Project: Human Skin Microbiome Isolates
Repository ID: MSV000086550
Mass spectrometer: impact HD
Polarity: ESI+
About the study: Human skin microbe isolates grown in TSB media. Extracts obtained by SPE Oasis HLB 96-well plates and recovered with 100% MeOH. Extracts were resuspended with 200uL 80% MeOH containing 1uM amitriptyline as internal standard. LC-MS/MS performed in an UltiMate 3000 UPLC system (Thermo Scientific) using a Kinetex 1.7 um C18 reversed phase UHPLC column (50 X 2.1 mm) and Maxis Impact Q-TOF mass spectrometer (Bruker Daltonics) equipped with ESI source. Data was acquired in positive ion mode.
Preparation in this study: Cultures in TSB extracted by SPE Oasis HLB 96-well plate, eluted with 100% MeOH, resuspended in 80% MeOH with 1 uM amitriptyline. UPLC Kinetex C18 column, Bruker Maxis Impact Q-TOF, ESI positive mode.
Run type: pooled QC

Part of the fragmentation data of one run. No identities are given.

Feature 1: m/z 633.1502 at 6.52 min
strong (>30%): 633.1492
medium (5-30%): 357.0594
weak (<5%): 223.0462 224.0501 225.0263 299.0522 301.0481 355.0611 356.0585 361.0196

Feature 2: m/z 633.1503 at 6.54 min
strong (>30%): 633.1501
medium (5-30%): 357.0584
weak (<5%): 223.0462 225.0246 284.9961 299.0522 300.0529 301.0463 355.0627 356.0600

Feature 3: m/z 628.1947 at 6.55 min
strong (>30%): 223.0452 225.0262 284.9972 299.0497 355.0602 356.0615
medium (5-30%): 224.0458 266.9855 357.0573 359.0204

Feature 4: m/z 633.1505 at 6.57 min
strong (>30%): 633.1499
medium (5-30%): 301.0473 356.0610 357.0588
weak (<5%): 223.0455 224.0474 284.9956 299.0498 300.0487 355.0602

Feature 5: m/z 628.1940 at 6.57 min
strong (>30%): 223.0456 284.9962 299.0502 355.0603 356.0615
medium (5-30%): 225.0258 266.9849 357.0585 359.0187 371.0929

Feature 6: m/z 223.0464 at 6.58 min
strong (>30%): 190.9802 207.0123 208.9923
medium (5-30%): 169.0152 181.0574 214.9686

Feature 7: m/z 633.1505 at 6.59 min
strong (>30%): 633.1501
medium (5-30%): 356.0594 357.0595
weak (<5%): 223.0453 225.0259 284.9965 286.9950 300.0508 301.0487 355.0601

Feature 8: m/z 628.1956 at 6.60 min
strong (>30%): 223.0457 225.0257 284.9964 299.0490 355.0597 356.0624
medium (5-30%): 300.0509 357.0578 359.0187 371.0925

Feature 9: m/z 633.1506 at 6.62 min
strong (>30%): 633.1513
medium (5-30%): 223.0474 284.9970 299.0504 301.0454 355.0577 357.0590
weak (<5%): 286.9943 356.0653 361.0168

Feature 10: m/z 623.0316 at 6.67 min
strong (>30%): 477.9859 540.0042 558.0168 623.0310
medium (5-30%): 331.9432 393.9630 413.9710 415.9665 455.9828 475.9894

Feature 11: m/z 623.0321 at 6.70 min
strong (>30%): 477.9851 540.0032 558.0146 623.0314
medium (5-30%): 331.9431 393.9626 413.9693 415.9653 455.9822 475.9897

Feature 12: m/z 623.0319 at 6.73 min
strong (>30%): 477.9844 540.0040 558.0154 623.0317
medium (5-30%): 331.9434 393.9631 413.9713 415.9657 455.9832 475.9891

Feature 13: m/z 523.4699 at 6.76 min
strong (>30%): 523.4678
medium (5-30%): 81.0356 95.0537 97.0702 109.0717 111.0877 123.0890 137.1057 207.1923 225.2061

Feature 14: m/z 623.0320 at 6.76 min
strong (>30%): 477.9852 540.0035 558.0148 623.0321
medium (5-30%): 331.9432 393.9634 413.9700 415.9653 455.9827 475.9905

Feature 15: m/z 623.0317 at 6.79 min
strong (>30%): 477.9859 540.0042 558.0148 623.0326
medium (5-30%): 331.9437 393.9629 413.9694 415.9661 455.9830 475.9904

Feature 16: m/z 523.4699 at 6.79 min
strong (>30%): 523.4697
medium (5-30%): 81.0361 85.0672 95.0538 97.0684 109.0721 123.0877 137.1047 151.1229 225.2035

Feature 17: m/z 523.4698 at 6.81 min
strong (>30%): 523.4682
medium (5-30%): 71.0506 81.0351 83.0525 95.0544 109.0704 123.0877 137.1064 151.1246 207.1875

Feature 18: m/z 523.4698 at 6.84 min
strong (>30%): 523.4693
medium (5-30%): 71.0501 81.0368 95.0538 97.0684 109.0707 111.0869 123.0900 137.1049 207.1914

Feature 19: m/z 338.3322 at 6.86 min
strong (>30%): 336.1112
medium (5-30%): 69.0341 83.0516 95.0548 97.0695 100.0450 111.0892 121.0740 135.0924 149.1076

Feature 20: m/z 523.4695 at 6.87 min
strong (>30%): 109.0712 523.4688
medium (5-30%): 81.0373 83.0511 85.0680 95.0546 123.0898 137.1059 151.1240 207.1916

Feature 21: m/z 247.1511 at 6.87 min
strong (>30%): 124.0595
medium (5-30%): 107.0316 120.0518 148.0621 154.0492 165.0908
weak (<5%): 65.9974 83.0254 125.0624 149.0646

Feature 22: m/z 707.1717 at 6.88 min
strong (>30%): 707.1700
medium (5-30%): 194.9836 223.0454 299.0498 355.0625 356.0627 357.0599 537.4850
weak (<5%): 301.0482 359.0168

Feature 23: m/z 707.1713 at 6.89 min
strong (>30%): 707.1705
medium (5-30%): 223.0465 299.0506 355.0616 356.0640 357.0599 537.4862
weak (<5%): 300.0501 301.0474 361.0183

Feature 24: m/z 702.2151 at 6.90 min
strong (>30%): 223.0467 284.9960 299.0502 355.0608 356.0624 359.0198
medium (5-30%): 194.9826 357.0598 371.0926 429.0820

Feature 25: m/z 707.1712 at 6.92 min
strong (>30%): 707.1703
medium (5-30%): 194.9828 223.0461 355.0605 356.0614 357.0601 361.0179 537.4880
weak (<5%): 301.0482 359.0214

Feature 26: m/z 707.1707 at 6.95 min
strong (>30%): 707.1699
medium (5-30%): 194.9833 225.0263 355.0601 356.0605 357.0600 361.0185 523.4664 537.4851
weak (<5%): 299.0493

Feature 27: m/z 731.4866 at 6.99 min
strong (>30%): 194.9834
medium (5-30%): 184.0526 537.4863 589.5197 731.4882
weak (<5%): 109.0717 195.9849 196.9862 559.4675 590.5263

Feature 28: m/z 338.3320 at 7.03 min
strong (>30%): 336.1108
medium (5-30%): 69.0336 81.0362 83.0526 97.0699 121.0744 308.0773 338.3284
weak (<5%): 109.0737

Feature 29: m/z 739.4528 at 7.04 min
strong (>30%): 198.9538 739.4519
medium (5-30%): 163.9848 194.9832 216.9669 475.2378 497.2215 565.5210 577.5202 603.5281

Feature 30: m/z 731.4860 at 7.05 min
strong (>30%): 194.9827
medium (5-30%): 184.0520 537.4852 538.4887 589.5203 731.4852
weak (<5%): 176.9701 195.9875 475.2433 590.5248

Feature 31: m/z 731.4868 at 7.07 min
strong (>30%): 194.9830
medium (5-30%): 184.0539 537.4841 538.4858 589.5150 731.4852
weak (<5%): 109.0709 195.9865 559.4680 560.4767

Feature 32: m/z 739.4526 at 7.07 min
strong (>30%): 198.9554 739.4518
medium (5-30%): 163.9870 194.9815 216.9677 475.2391 497.2147 565.5159 599.4969 603.5268

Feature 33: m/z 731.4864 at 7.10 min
strong (>30%): 194.9827
medium (5-30%): 184.0497 537.4868 538.4857 589.5139 731.4858
weak (<5%): 176.9695 195.9850 196.9849 559.4713

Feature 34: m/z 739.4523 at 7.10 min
strong (>30%): 198.9549 739.4537
medium (5-30%): 163.9837 194.9827 216.9666 475.2383 497.2244 565.5146 599.5026 603.5348

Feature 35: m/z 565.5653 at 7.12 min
strong (>30%): 282.2667 310.2992
medium (5-30%): 281.2812 283.2694 284.2783 299.2921 309.3131 311.3003 327.3297
weak (<5%): 300.2975

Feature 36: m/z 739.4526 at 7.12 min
strong (>30%): 198.9548 739.4526
medium (5-30%): 194.9832 216.9697 475.2351 497.2287 565.5190 577.5198 603.5326
weak (<5%): 163.9844

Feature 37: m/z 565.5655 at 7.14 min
strong (>30%): 282.2661 310.2995
medium (5-30%): 281.2811 283.2696 299.2934 309.3155 311.3031 312.3060 327.3269 565.5632

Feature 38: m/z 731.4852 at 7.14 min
strong (>30%): 194.9828
medium (5-30%): 184.0523 537.4870 538.4858 559.4750 731.4825
weak (<5%): 95.0531 195.9874 196.9858 589.5262

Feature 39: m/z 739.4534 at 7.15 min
strong (>30%): 198.9551 739.4512
medium (5-30%): 163.9876 194.9832 216.9672 475.2362 497.2187 603.5337
weak (<5%): 109.0727 577.5222

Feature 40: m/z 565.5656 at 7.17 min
strong (>30%): 282.2660 310.2986
medium (5-30%): 281.2833 283.2715 284.2807 299.2939 300.2949 309.3132 311.3036 327.3256

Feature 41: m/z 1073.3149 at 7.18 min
strong (>30%): 355.0605 356.0615 359.0206 371.0918 429.0831
medium (5-30%): 223.0460 299.0496 357.0578 372.0950 445.1126

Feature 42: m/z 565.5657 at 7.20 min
strong (>30%): 282.2659 310.2995
medium (5-30%): 281.2805 283.2703 284.2746 299.2928 309.3152 311.3016 327.3285 565.5651

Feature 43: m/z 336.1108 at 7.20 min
strong (>30%): 336.1096
medium (5-30%): 256.2477 308.0805
weak (<5%): 149.1084

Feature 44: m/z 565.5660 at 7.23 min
strong (>30%): 282.2661 310.2999
medium (5-30%): 281.2823 283.2682 299.2932 309.3142 311.3026 327.3275 565.5616
weak (<5%): 328.3331

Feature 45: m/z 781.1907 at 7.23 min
strong (>30%): 781.1902
medium (5-30%): 194.9827 223.0454 299.0504 301.0497 355.0601 356.0618 357.0577 359.0198 360.0188

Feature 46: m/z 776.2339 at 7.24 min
strong (>30%): 223.0463 299.0492 355.0606 356.0608 359.0190 371.0924
medium (5-30%): 225.0268 284.9968 357.0585 429.0832

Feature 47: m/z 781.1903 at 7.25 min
strong (>30%): 781.1907
medium (5-30%): 194.9822 223.0465 284.9966 299.0493 355.0616 356.0602 357.0607 358.0598 359.0183

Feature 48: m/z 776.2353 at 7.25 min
strong (>30%): 223.0455 299.0502 355.0612 356.0622 359.0196
medium (5-30%): 225.0258 284.9968 357.0590 371.0916 429.0829

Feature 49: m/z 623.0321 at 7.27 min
strong (>30%): 477.9857 540.0040 558.0136 623.0322
medium (5-30%): 331.9440 393.9622 413.9696 415.9653 455.9814 475.9907

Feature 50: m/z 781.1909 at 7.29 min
strong (>30%): 781.1927
medium (5-30%): 223.0463 299.0507 301.0478 355.0593 356.0605 357.0595 359.0197 360.0199 361.0166

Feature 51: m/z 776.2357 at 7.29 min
strong (>30%): 284.9970 299.0503 355.0607 356.0623 359.0201
medium (5-30%): 223.0463 357.0588 360.0194 371.0925 429.0820

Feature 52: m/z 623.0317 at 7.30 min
strong (>30%): 477.9853 540.0048 623.0319
medium (5-30%): 331.9434 393.9642 413.9699 415.9663 455.9828 475.9902 558.0140

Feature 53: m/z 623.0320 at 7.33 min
strong (>30%): 477.9851 540.0037 623.0320
medium (5-30%): 331.9446 393.9641 413.9704 415.9658 455.9827 475.9908 558.0157

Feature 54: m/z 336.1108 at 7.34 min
strong (>30%): 336.1107
medium (5-30%): 97.0705 109.0711 121.0757 256.2491 296.3191

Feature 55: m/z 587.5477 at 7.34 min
strong (>30%): 587.5470
medium (5-30%): 558.0122
weak (<5%): 81.0355 586.0464

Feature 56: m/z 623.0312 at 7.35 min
strong (>30%): 477.9857 540.0038 558.0149 623.0315
medium (5-30%): 331.9442 393.9637 413.9713 415.9667 455.9828 475.9894

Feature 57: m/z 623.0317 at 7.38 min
strong (>30%): 477.9861 540.0038 558.0154 623.0316
medium (5-30%): 331.9441 393.9638 413.9708 415.9660 455.9830 475.9886

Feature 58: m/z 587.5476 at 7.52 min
strong (>30%): 587.5469
weak (<5%): 249.0997 558.0120 559.0180

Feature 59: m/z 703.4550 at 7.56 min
strong (>30%): 194.9834 703.4552
medium (5-30%): 223.0468 224.0459 299.0470 355.0624 509.4519 671.3877 701.4221 701.5555

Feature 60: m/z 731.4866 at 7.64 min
strong (>30%): 194.9833
medium (5-30%): 95.0538 537.4844 538.4922 731.4872
weak (<5%): 176.9701 195.9851 415.2080 559.4755 589.5287
